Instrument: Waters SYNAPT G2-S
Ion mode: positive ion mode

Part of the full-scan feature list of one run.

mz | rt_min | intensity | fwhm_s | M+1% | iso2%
1099.666 | 7.77 | 3.1e3 | 17 | - | -
1100.434 | 7.79 | 3.2e3 | 18 | - | -
261.109 | 7.84 | 2.2e4 | 8 | 14 | -
213.145 | 7.89 | 9.3e3 | 4 | - | -
130.966 | 7.89 | 3.9e3 | 84 | - | -
250.177 | 8.02 | 5.4e3 | 6 | - | -
249.157 | 8.07 | 3.1e3 | 128 | - | -
288.252 | 8.11 | 6.0e4 | 5 | 15 | -
158.154 | 8.11 | 6.5e3 | 5 | - | -
365.277 | 8.13 | 4.2e4 | 6 | 18 | -
240.232 | 8.13 | 3.5e4 | 5 | 15 | -
381.250 | 8.13 | 3.1e4 | 6 | 18 | -
343.295 | 8.13 | 2.3e4 | 6 | 19 | -
214.253 | 8.13 | 1.3e4 | 4 | - | -
288.289 | 8.16 | 3.1e3 | 6 | - | -
230.248 | 8.18 | 1.1e5 | 4 | 14 | -
244.263 | 8.20 | 6.3e3 | 4 | - | -
271.188 | 8.22 | 3.5e3 | 5 | - | -
128.950 | 8.31 | 6.6e3 | 104 | - | -
149.023 | 8.36 | 9.3e3 | 5 | - | -
245.078 | 8.36 | 8.9e3 | 5 | - | -
316.284 | 8.53 | 7.5e3 | 5 | - | -
282.279 | 8.55 | 3.1e3 | 5 | - | -
374.325 | 8.57 | 1.9e4 | 5 | - | -
258.279 | 8.59 | 2.7e4 | 4 | - | -
194.117 | 8.59 | 9.7e3 | 4 | - | -
304.299 | 8.59 | 9.5e3 | 4 | - | -
453.166 | 8.66 | 2.2e4 | 5 | 23 | -
437.193 | 8.66 | 1.1e4 | 5 | 30 | -
415.211 | 8.66 | 7.0e3 | 5 | - | -
559.824 | 8.66 | 4.3e3 | 7 | 55 | -
581.837 | 8.66 | 3.3e3 | 8 | 62 | -
371.325 | 8.67 | 2.3e4 | 5 | 20 | -
268.263 | 8.67 | 2.3e4 | 5 | 19 | -
409.282 | 8.67 | 1.7e4 | 5 | 20 | -
393.308 | 8.67 | 1.5e4 | 5 | 24 | -
209.190 | 8.67 | 9.0e3 | 6 | 17 | -
493.785 | 8.67 | 5.6e3 | 7 | 54 | -
471.773 | 8.67 | 5.5e3 | 7 | 62 | -
537.811 | 8.67 | 5.1e3 | 7 | 71 | -
515.798 | 8.67 | 5.1e3 | 7 | 70 | -
474.250 | 8.67 | 4.7e3 | 6 | 53 | -
496.264 | 8.67 | 4.0e3 | 7 | 58 | -
518.277 | 8.67 | 3.9e3 | 6 | 48 | -
540.289 | 8.67 | 3.4e3 | 8 | 53 | -
482.237 | 8.67 | 3.3e3 | 6 | 51 | -
504.249 | 8.67 | 3.2e3 | 5 | 36 | -
925.510 | 8.67 | 3.2e3 | 6 | 49 | -
562.302 | 8.67 | 3.1e3 | 6 | 51 | -
788.477 | 8.70 | 2.0e4 | 5 | 37 | 10
793.433 | 8.70 | 1.8e4 | 6 | 38 | 11
837.459 | 8.70 | 1.1e4 | 5 | 40 | -
832.503 | 8.70 | 1.1e4 | 5 | 41 | -
809.407 | 8.70 | 1.0e4 | 6 | 37 | 15
853.432 | 8.70 | 6.6e3 | 5 | 41 | 18
449.759 | 8.70 | 5.9e3 | 6 | 50 | -
408.211 | 8.70 | 5.7e3 | 6 | 42 | -
430.224 | 8.70 | 5.5e3 | 6 | 53 | -
452.237 | 8.70 | 5.5e3 | 6 | 47 | -
876.530 | 8.70 | 5.2e3 | 6 | 49 | -
427.746 | 8.70 | 4.9e3 | 5 | 50 | -
105.070 | 8.70 | 4.8e3 | 7 | - | -
881.484 | 8.70 | 4.7e3 | 6 | 53 | -
771.450 | 8.70 | 4.3e3 | 6 | 50 | -
897.458 | 8.70 | 3.3e3 | 6 | 59 | -
438.209 | 8.70 | 3.3e3 | 7 | 36 | -
460.224 | 8.70 | 3.3e3 | 6 | 50 | -
386.198 | 8.70 | 3.1e3 | 6 | - | -
744.451 | 8.72 | 1.9e4 | 6 | 36 | 10
749.407 | 8.72 | 1.9e4 | 6 | 35 | -
700.425 | 8.72 | 9.9e3 | 5 | 37 | -
765.380 | 8.72 | 9.7e3 | 6 | 40 | -
705.380 | 8.72 | 9.5e3 | 5 | 37 | -
661.354 | 8.72 | 7.5e3 | 5 | 37 | -
656.398 | 8.72 | 7.5e3 | 5 | 37 | -
617.328 | 8.72 | 6.1e3 | 6 | - | -
612.372 | 8.72 | 5.6e3 | 5 | 37 | -
573.302 | 8.72 | 4.9e3 | 6 | 30 | -
721.354 | 8.72 | 4.9e3 | 5 | 42 | -
568.347 | 8.72 | 4.5e3 | 6 | - | -
727.425 | 8.72 | 4.4e3 | 6 | 52 | -
677.328 | 8.72 | 3.2e3 | 5 | - | -
239.162 | 8.72 | 3.2e3 | 3 | - | -
529.277 | 8.73 | 3.7e3 | 6 | - | -
285.203 | 8.75 | 1.1e4 | 5 | - | -
219.174 | 8.77 | 3.2e4 | 4 | 15 | -
337.234 | 8.80 | 1.3e4 | 7 | 19 | -
288.252 | 8.80 | 1.0e4 | 5 | - | -
293.208 | 8.80 | 8.4e3 | 7 | 23 | -
167.070 | 8.80 | 7.0e3 | 5 | - | -
353.208 | 8.80 | 5.5e3 | 7 | 24 | -
310.235 | 8.80 | 5.3e3 | 5 | - | -
463.171 | 8.82 | 7.7e3 | 47 | 27 | -
447.198 | 8.82 | 4.7e3 | 42 | - | -
381.259 | 8.85 | 3.9e3 | 5 | 20 | -
337.104 | 8.86 | 3.2e4 | 6 | 17 | -
253.141 | 8.86 | 5.5e3 | 6 | 16 | -
353.078 | 8.86 | 4.9e3 | 4 | - | -
149.060 | 8.86 | 4.0e3 | 7 | - | -
465.170 | 8.91 | 1.1e4 | 70 | - | -
402.357 | 8.95 | 9.2e3 | 5 | - | -
359.240 | 8.97 | 9.1e3 | 5 | - | -
284.331 | 8.99 | 7.0e3 | 5 | - | -
406.172 | 8.99 | 4.9e3 | 52 | - | -
467.167 | 8.99 | 4.4e3 | 72 | - | -
241.177 | 9.06 | 8.3e4 | 4 | 10 | -
326.377 | 9.10 | 6.1e3 | 5 | - | -
200.201 | 9.14 | 7.1e3 | 5 | - | -
327.078 | 9.19 | 5.6e3 | 4 | - | -
399.357 | 9.24 | 1.2e4 | 6 | 25 | -
437.312 | 9.24 | 9.5e3 | 6 | - | -
296.294 | 9.24 | 9.4e3 | 6 | - | -
421.340 | 9.24 | 6.8e3 | 5 | - | -
289.154 | 9.29 | 2.4e4 | 5 | - | -
430.388 | 9.29 | 7.7e3 | 6 | 28 | -
267.172 | 9.29 | 5.4e3 | 5 | - | -
235.170 | 9.30 | 1.2e4 | 5 | 16 | -
161.096 | 9.32 | 1.5e4 | 4 | 11 | -
249.185 | 9.32 | 9.8e3 | 4 | 18 | -
219.174 | 9.32 | 4.5e3 | 4 | - | -
204.138 | 9.32 | 3.3e3 | 4 | - | -
163.111 | 9.32 | 3.2e3 | 4 | - | -
675.417 | 9.35 | 3.3e3 | 5 | 63 | -
655.882 | 9.37 | 5.4e3 | 6 | 67 | -
677.895 | 9.37 | 5.1e3 | 5 | 64 | -
666.347 | 9.37 | 3.2e3 | 7 | 72 | -
653.404 | 9.37 | 3.2e3 | 7 | 76 | -
633.869 | 9.39 | 5.2e3 | 6 | 75 | -
611.856 | 9.39 | 5.2e3 | 6 | 66 | -
149.023 | 9.39 | 4.9e3 | 8 | 11 | -
631.391 | 9.39 | 3.6e3 | 6 | 60 | -
315.157 | 9.39 | 3.4e3 | 9 | 22 | -
609.378 | 9.39 | 3.2e3 | 7 | 72 | -
589.843 | 9.41 | 4.1e3 | 6 | 81 | -
567.830 | 9.41 | 3.4e3 | 6 | 72 | -
377.206 | 9.43 | 4.2e3 | 5 | - | -
355.224 | 9.43 | 4.1e3 | 5 | - | -
365.135 | 9.45 | 3.8e4 | 6 | 19 | 3
381.109 | 9.45 | 9.5e3 | 6 | 20 | 10
892.541 | 9.47 | 3.4e3 | 7 | 47 | -
269.209 | 9.48 | 6.3e3 | 5 | 19 | -
848.514 | 9.48 | 5.5e3 | 5 | 50 | 14
203.106 | 9.48 | 4.7e3 | 4 | - | -
853.469 | 9.48 | 4.4e3 | 6 | 50 | -
277.179 | 9.48 | 4.1e3 | 4 | - | -
869.444 | 9.48 | 3.7e3 | 6 | 47 | 22
804.488 | 9.50 | 7.7e3 | 5 | 46 | 15
313.235 | 9.50 | 7.6e3 | 5 | 18 | -
316.284 | 9.50 | 7.4e3 | 5 | - | -
809.444 | 9.50 | 6.7e3 | 5 | 49 | 14
825.417 | 9.50 | 5.0e3 | 5 | 47 | 20
163.075 | 9.50 | 3.4e3 | 9 | - | -
399.250 | 9.52 | 6.5e4 | 4 | 18 | 3
421.232 | 9.52 | 6.0e4 | 4 | 15 | 2
437.206 | 9.52 | 3.2e4 | 4 | 18 | 8
716.435 | 9.52 | 1.3e4 | 7 | 42 | 11
721.392 | 9.52 | 1.2e4 | 7 | 41 | 10
760.462 | 9.52 | 1.1e4 | 6 | 41 | 11
177.091 | 9.52 | 1.0e4 | 4 | 15 | -
765.418 | 9.52 | 8.7e3 | 6 | 42 | 11
161.096 | 9.52 | 7.8e3 | 5 | 14 | -
781.392 | 9.52 | 6.9e3 | 6 | 48 | 18
299.162 | 9.52 | 6.3e3 | 4 | - | -
195.101 | 9.52 | 3.5e3 | 4 | - | -
699.409 | 9.52 | 3.4e3 | 7 | - | -
335.125 | 9.54 | 1.3e5 | 4 | 17 | 2
351.098 | 9.54 | 4.7e4 | 5 | 17 | 7
149.023 | 9.54 | 2.6e4 | 5 | 9 | -
677.365 | 9.54 | 2.0e4 | 6 | 33 | 8
672.410 | 9.54 | 1.7e4 | 6 | 40 | 10
693.339 | 9.54 | 1.1e4 | 7 | 35 | 14
737.365 | 9.54 | 8.3e3 | 7 | 43 | 18
276.053 | 9.54 | 8.2e3 | 4 | - | -
405.260 | 9.54 | 5.7e3 | 5 | - | -
449.286 | 9.54 | 4.7e3 | 5 | 27 | -
655.384 | 9.54 | 4.6e3 | 6 | - | -
251.163 | 9.54 | 4.2e3 | 5 | - | -
493.313 | 9.54 | 3.4e3 | 5 | - | -
633.339 | 9.55 | 2.3e4 | 6 | 34 | 7
628.384 | 9.55 | 1.8e4 | 6 | 36 | 8
649.313 | 9.55 | 1.1e4 | 6 | 38 | 16
611.357 | 9.55 | 5.4e3 | 6 | 50 | 10
274.052 | 9.55 | 3.4e3 | 5 | - | -
278.048 | 9.55 | 3.2e3 | 4 | - | -
589.312 | 9.58 | 2.3e4 | 5 | 32 | 6
584.357 | 9.58 | 1.3e4 | 5 | 36 | 7
605.287 | 9.58 | 1.0e4 | 5 | 32 | 13
545.286 | 9.58 | 1.0e4 | 7 | 32 | -
540.331 | 9.58 | 8.1e3 | 6 | 27 | -
567.331 | 9.58 | 5.0e3 | 6 | 47 | -
219.174 | 9.58 | 4.1e3 | 5 | - | -
501.260 | 9.60 | 6.8e3 | 6 | 31 | -
561.260 | 9.60 | 6.6e3 | 6 | 30 | -
272.258 | 9.60 | 6.5e3 | 3 | - | -
457.233 | 9.60 | 4.1e3 | 5 | 28 | -
473.208 | 9.60 | 3.9e3 | 6 | 32 | -
517.234 | 9.60 | 3.6e3 | 6 | 28 | -
429.182 | 9.61 | 3.1e3 | 6 | 34 | -
340.393 | 9.63 | 4.1e3 | 5 | - | -
301.141 | 9.65 | 6.3e4 | 5 | 15 | 2
